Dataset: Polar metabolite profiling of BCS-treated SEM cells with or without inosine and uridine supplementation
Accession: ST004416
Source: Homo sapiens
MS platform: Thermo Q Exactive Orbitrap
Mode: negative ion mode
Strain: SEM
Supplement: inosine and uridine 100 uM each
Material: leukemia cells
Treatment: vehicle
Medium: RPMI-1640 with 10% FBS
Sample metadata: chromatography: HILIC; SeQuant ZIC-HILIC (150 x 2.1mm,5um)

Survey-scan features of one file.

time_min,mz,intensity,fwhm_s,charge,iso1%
0.74,644.961,2.2e4,29,-,-
0.74,190.016,2.0e4,23,-,-
0.74,111.047,2.0e4,7,-,-
0.76,112.989,1.4e5,10,-,-
0.80,309.101,2.3e4,10,-,-
0.80,166.052,1.7e4,16,-,-
0.84,260.918,2.8e4,36,-,-
0.84,194.941,1.8e4,23,-,-
0.86,173.958,2.8e4,40,-,-
0.86,224.166,2.2e4,25,-,-
0.86,206.047,2.0e4,7,-,-
0.86,163.063,1.7e4,7,-,-
0.88,270.207,2.5e4,16,-,-
0.88,440.872,2.5e4,17,-,-
0.88,155.109,2.3e4,10,-,-
0.88,151.995,2.2e4,10,-,-
0.88,302.928,2.1e4,24,-,-
0.88,213.114,2.0e4,16,-,-
0.88,210.973,2.0e4,18,-,-
0.88,694.960,1.9e4,12,-,-
0.88,127.053,1.8e4,7,-,-
0.88,337.185,1.7e4,8,-,-
0.90,94.983,2.9e4,29,-,-
0.90,147.021,2.5e4,92,-,-
0.90,398.958,2.1e4,14,-,-
0.90,209.003,2.1e4,11,-,-
0.90,229.145,2.0e4,13,-,-
0.90,132.058,1.8e4,6,-,-
0.92,239.129,2.3e4,13,-,-
0.94,530.466,3.8e4,98,-,-
0.94,139.011,2.8e4,23,-,-
0.96,190.016,2.2e4,42,-,-
0.98,201.078,2.6e4,49,-,-
0.98,198.987,2.3e4,13,-,-
0.98,165.998,2.0e4,18,-,-
0.98,187.026,1.8e4,12,-,-
0.98,266.151,1.8e4,19,-,-
1.00,112.000,3.1e4,66,-,-
1.00,227.129,2.7e4,55,-,-
1.00,94.996,2.6e4,41,-,-
1.00,295.137,2.2e4,28,-,-
1.00,97.041,1.9e4,8,-,-
1.00,145.985,1.8e4,10,-,-
1.00,402.887,1.8e4,22,-,-
1.02,80.965,1.3e6,32,-,-
1.02,106.042,1.2e5,7,-,-
1.02,111.058,2.7e4,16,-,-
1.02,179.011,2.4e4,29,-,-
1.02,164.000,2.3e4,38,-,-
1.02,102.020,2.2e4,17,-,-
1.02,270.135,1.8e4,16,-,-
1.04,124.005,4.0e4,18,-,-
1.04,179.996,2.0e4,22,-,-
1.04,257.212,2.0e4,11,-,-
1.04,73.017,2.0e4,24,-,-
1.04,235.134,1.8e4,14,-,-
1.06,750.549,2.4e4,50,-,-
1.06,297.047,2.1e4,11,-,-
1.08,208.986,2.7e4,24,-,-
1.08,279.233,2.7e4,72,-,-
1.08,77.970,2.6e4,52,-,-
1.08,275.979,2.3e4,23,-,-
1.08,337.311,1.9e4,20,-,-
1.08,319.899,1.8e4,14,-,-
1.10,113.062,2.7e4,70,-,-
1.10,874.622,2.5e4,14,-,-
1.10,219.940,2.3e4,22,-,-
1.10,488.962,1.9e4,22,-,-
1.12,139.011,2.7e4,14,-,-
1.12,325.175,2.6e4,13,-,-
1.12,380.977,2.2e4,32,-,-
1.12,241.181,2.1e4,38,-,-
1.12,244.906,1.7e4,10,-,-
1.14,211.146,2.4e4,47,-,-
1.14,365.975,2.3e4,7,-,-
1.14,282.252,2.2e4,32,-,-
1.14,139.991,2.0e4,17,-,-
1.16,594.963,3.0e4,65,-,-
1.16,644.961,2.2e4,37,-,-
1.16,211.135,2.2e4,40,-,-
1.16,216.993,2.1e4,35,-,-
1.16,206.047,2.1e4,23,-,-
1.16,192.031,1.7e4,13,-,-
1.18,211.098,2.4e4,53,-,-
1.18,273.976,2.1e4,19,-,-
1.18,88.040,2.0e4,17,-,-
1.18,126.094,1.9e4,13,-,-
1.18,210.973,1.8e4,17,-,-
1.20,124.005,4.3e4,12,-,-
1.20,94.984,2.7e4,26,-,-
1.20,126.906,2.6e4,63,-,-
1.20,149.110,2.4e4,82,-,-
1.20,119.036,1.9e4,11,-,-
1.20,179.072,1.7e4,16,-,-
1.22,309.101,2.1e4,16,-,-
1.22,215.129,2.1e4,42,-,-
1.22,101.036,1.9e4,10,-,-
1.22,285.271,1.8e4,12,-,-
1.24,214.146,4.1e4,48,-,-
1.24,283.191,2.8e4,26,-,-
